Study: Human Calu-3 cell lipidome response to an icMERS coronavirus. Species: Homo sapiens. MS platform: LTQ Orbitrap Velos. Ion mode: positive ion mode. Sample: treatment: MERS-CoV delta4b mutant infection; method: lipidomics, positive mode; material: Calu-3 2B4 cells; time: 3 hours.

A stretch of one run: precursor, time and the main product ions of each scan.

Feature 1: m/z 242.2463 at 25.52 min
[102.1234, 703] | [136.0388, 442] | [157.0267, 1027] | [171.1312, 422] | [182.1871, 545] | [185.0867, 625] | [186.2075, 770] | [200.1445, 825] | [205.1348, 643] | [206.2076, 6352] | [207.1556, 3149] | [224.1855, 9999] | [225.1958, 6869]

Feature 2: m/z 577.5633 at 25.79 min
[239.2802, 518] | [265.2491, 727] | [270.0659, 630] | [282.3020, 928] | [296.2624, 9999] | [308.2542, 2866] | [517.5364, 914] | [559.5255, 3579] | [560.5479, 1258] | [568.8458, 528]

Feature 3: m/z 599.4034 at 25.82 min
[219.1740, 8178] | [220.1775, 9999] | [221.1806, 3718]

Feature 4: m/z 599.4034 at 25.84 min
[219.1317, 8227] | [220.1346, 9999] | [221.1183, 3864] | [526.4038, 861] | [581.6922, 1286] | [582.3909, 2268]

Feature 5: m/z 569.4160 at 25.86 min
[287.2925, 758] | [288.2442, 9999] | [290.2844, 638] | [383.2484, 774] | [395.2714, 966] | [415.8134, 846] | [428.2766, 5959] | [429.1463, 4389] | [434.1545, 925] | [435.0269, 1366] | [481.4566, 682] | [484.2639, 947] | [495.4489, 652] | [509.4728, 1814] | [510.4520, 1017] | [511.4244, 1441] | [523.4124, 1034] | [526.6785, 773] | [537.5408, 647] | [550.6767, 909] | [551.5742, 6587] | [552.3763, 2243]

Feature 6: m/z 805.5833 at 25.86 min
[102.0546, 520] | [184.0730, 1105] | [605.5494, 1058] | [606.5520, 9999]

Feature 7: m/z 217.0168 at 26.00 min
[107.1007, 459] | [115.0561, 715] | [119.0322, 953] | [121.1563, 1316] | [123.0949, 568] | [129.9995, 830] | [133.0791, 2043] | [135.0314, 632] | [147.1151, 2573] | [155.0007, 7157] | [157.1002, 9999] | [158.1987, 568] | [159.1573, 748] | [161.1668, 2973] | [173.1033, 7924] | [175.1779, 2629] | [176.0197, 1505] | [199.0575, 6171] | [200.1167, 867]

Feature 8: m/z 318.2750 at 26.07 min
[113.0686, 1221] | [138.9733, 1112] | [149.1179, 2554] | [153.0149, 729] | [191.0821, 877] | [191.9862, 1945] | [230.1107, 656] | [247.3005, 695] | [248.2758, 1029] | [255.1469, 1236] | [256.2508, 999] | [258.1311, 2544] | [260.2205, 1267] | [261.1655, 1849] | [262.2211, 960] | [267.1767, 729] | [273.2967, 840] | [276.2047, 1816] | [282.7756, 3022] | [286.2943, 2365] | [300.1803, 9999] | [301.2312, 6760]

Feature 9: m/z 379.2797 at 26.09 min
[263.2039, 426] | [291.1864, 898] | [295.1869, 436] | [305.3018, 838] | [319.2130, 678] | [320.3147, 2093] | [321.3562, 882] | [323.2782, 482] | [337.2570, 490] | [343.4080, 1105] | [351.3864, 475] | [361.3375, 9999] | [362.3022, 1129]

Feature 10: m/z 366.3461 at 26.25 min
[109.1407, 427] | [123.0083, 551] | [137.0474, 435] | [198.1045, 402] | [212.1948, 676] | [226.2495, 1182] | [235.2670, 469] | [240.2758, 418] | [281.2389, 410] | [282.3279, 1304] | [292.3343, 735] | [303.2414, 545] | [306.2463, 1049] | [307.2924, 1304] | [308.3299, 1267] | [309.1541, 511] | [311.1804, 520] | [321.3282, 585] | [330.4016, 1040] | [331.3210, 1379] | [348.3623, 9999] | [349.3208, 6064]

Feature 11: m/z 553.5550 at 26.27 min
[266.2421, 403] | [270.2769, 3571] | [271.2640, 4548] | [272.2467, 2010] | [282.2603, 4565] | [283.2455, 9999] | [284.2336, 5912] | [535.3701, 552] | [536.3579, 406]

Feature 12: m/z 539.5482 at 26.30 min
[104.1067, 1847] | [184.0731, 3752] | [185.0769, 931] | [256.2352, 489] | [270.2789, 9999] | [521.3758, 415]

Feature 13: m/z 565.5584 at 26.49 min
[270.2615, 4084] | [282.2783, 4492] | [283.2736, 6645] | [284.2573, 3686] | [296.2729, 9999] | [547.5129, 627]

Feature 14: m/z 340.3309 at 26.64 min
[85.0374, 450] | [206.1354, 530] | [227.1158, 653] | [228.2662, 500] | [248.2084, 501] | [266.2121, 570] | [267.3058, 784] | [270.2438, 1086] | [280.2614, 1246] | [281.3160, 1210] | [282.2706, 773] | [284.2857, 637] | [294.2655, 617] | [298.3168, 1778] | [304.2643, 1582] | [312.3218, 2345] | [322.2790, 9999] | [323.3215, 2463] | [325.0298, 1922]

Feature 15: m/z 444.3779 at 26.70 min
[120.9668, 888] | [176.9920, 9999] | [179.1924, 785] | [194.8637, 851] | [297.3311, 845] | [311.2935, 6655] | [359.2260, 994] | [365.3048, 1208] | [427.2673, 951] | [444.3766, 3833]

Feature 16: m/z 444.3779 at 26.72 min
[176.8985, 6865] | [304.2933, 511] | [311.3682, 2049] | [341.0886, 892] | [347.3062, 597] | [365.3579, 1402] | [384.2843, 465] | [386.3344, 452] | [426.4184, 2098] | [427.3090, 4047] | [428.4156, 639] | [429.0936, 9999]

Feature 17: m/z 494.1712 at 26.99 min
[146.9924, 1297] | [148.0622, 1124] | [159.9791, 1518] | [215.8411, 1342] | [320.3320, 3038] | [321.3333, 9999] | [322.3365, 2795] | [339.3441, 2862] | [375.7105, 1539] | [378.8692, 1223] | [475.4253, 1639] | [489.4034, 1241]

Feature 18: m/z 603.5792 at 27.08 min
[273.2280, 707] | [291.2424, 1352] | [296.2658, 4345] | [308.2996, 9999] | [545.4160, 613] | [585.5266, 743] | [586.5747, 422]

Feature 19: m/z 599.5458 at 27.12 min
[220.2252, 2135] | [318.3840, 1144] | [441.0177, 984] | [459.1844, 1146] | [460.4269, 1531] | [487.4924, 1512] | [497.4480, 1372] | [514.2716, 993] | [515.4086, 1325] | [523.4492, 1520] | [538.4977, 963] | [539.3997, 2227] | [540.3618, 1578] | [541.4753, 2177] | [543.3196, 2638] | [555.3660, 1010] | [563.6155, 2806] | [564.6872, 2497] | [581.6104, 9999] | [582.5670, 7183] | [583.5200, 2032] | [591.2580, 4683]

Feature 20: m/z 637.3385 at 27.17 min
[165.0311, 1332] | [241.0626, 685] | [297.1248, 1188] | [353.1876, 9999] | [393.0866, 483] | [525.2209, 2387] | [581.2827, 9472] | [637.3445, 9027]

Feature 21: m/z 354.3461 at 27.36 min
[103.0129, 9999] | [109.0449, 402] | [175.1460, 4065] | [200.0949, 412] | [239.3022, 773] | [264.3015, 931] | [266.9852, 2922] | [280.3380, 434] | [285.0697, 792] | [295.2394, 546] | [318.3698, 1053] | [336.3672, 7748] | [337.2806, 7021] | [339.0909, 421]

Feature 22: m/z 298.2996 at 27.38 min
[261.2795, 514] | [262.2756, 1496] | [263.2828, 5039] | [280.3127, 3029] | [281.2780, 9999]

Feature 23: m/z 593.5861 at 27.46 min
[296.2314, 5292] | [297.2467, 9999] | [298.2278, 5161] | [376.2684, 622] | [510.3902, 5283] | [575.4725, 1931] | [576.5161, 478]

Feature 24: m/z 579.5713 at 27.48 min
[265.2592, 603] | [282.2422, 5424] | [283.2474, 7260] | [284.2252, 5927] | [296.2790, 7040] | [297.2708, 9999] | [298.2591, 5419] | [385.3315, 1216] | [519.3831, 845] | [521.4120, 901] | [561.4092, 1899] | [562.4112, 1183]

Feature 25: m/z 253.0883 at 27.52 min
[59.0849, 4204] | [95.1306, 435] | [124.0137, 552] | [137.1603, 814] | [151.0053, 793] | [155.1778, 446] | [161.2049, 534] | [165.1859, 644] | [169.0614, 632] | [175.1428, 696] | [177.0859, 1148] | [193.0653, 2846] | [195.0710, 8803] | [196.2115, 2881] | [197.0987, 788] | [207.2253, 917] | [211.0193, 8905] | [217.2017, 1865] | [234.2815, 637] | [235.2176, 9999]

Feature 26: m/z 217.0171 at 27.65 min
[110.9613, 723] | [114.1304, 845] | [121.0127, 633] | [125.0540, 596] | [129.0240, 539] | [133.1562, 635] | [135.0816, 742] | [155.0597, 4948] | [157.0761, 9999] | [158.0202, 800] | [159.0092, 501] | [161.1090, 971] | [173.0244, 4509] | [174.9770, 1254] | [176.0860, 2597] | [199.2093, 4394] | [200.1783, 1155]

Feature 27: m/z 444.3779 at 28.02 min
[205.0818, 768] | [290.2754, 865] | [300.3074, 5039] | [304.2039, 887] | [311.3657, 1034] | [325.3558, 1696] | [359.1829, 1674] | [360.1654, 1084] | [363.0835, 778] | [381.2129, 742] | [384.2514, 3576] | [385.1564, 2182] | [386.3381, 1014] | [387.3604, 1151] | [388.3473, 1905] | [390.1883, 920] | [398.4159, 879] | [401.4535, 775] | [426.3990, 9999] | [427.3879, 5948] | [429.2177, 1691] | [435.1572, 834]

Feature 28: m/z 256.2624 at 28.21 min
[88.0846, 738] | [102.0477, 996] | [116.1091, 449] | [196.1767, 488] | [220.1362, 5912] | [221.1993, 2158] | [237.2639, 695] | [238.2001, 9999] | [239.2029, 5698]

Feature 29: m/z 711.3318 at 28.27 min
[369.2166, 1742] | [447.2917, 409] | [597.4330, 430] | [613.6432, 614] | [626.1988, 506] | [629.7347, 458] | [648.0728, 687] | [650.4796, 434] | [651.5511, 594] | [653.4625, 9999] | [655.6251, 908] | [692.7931, 505] | [693.5945, 942] | [694.6832, 519]

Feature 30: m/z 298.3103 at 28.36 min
[244.1768, 1000] | [262.2463, 507] | [263.2376, 4973] | [280.2510, 1642] | [281.2501, 9999]
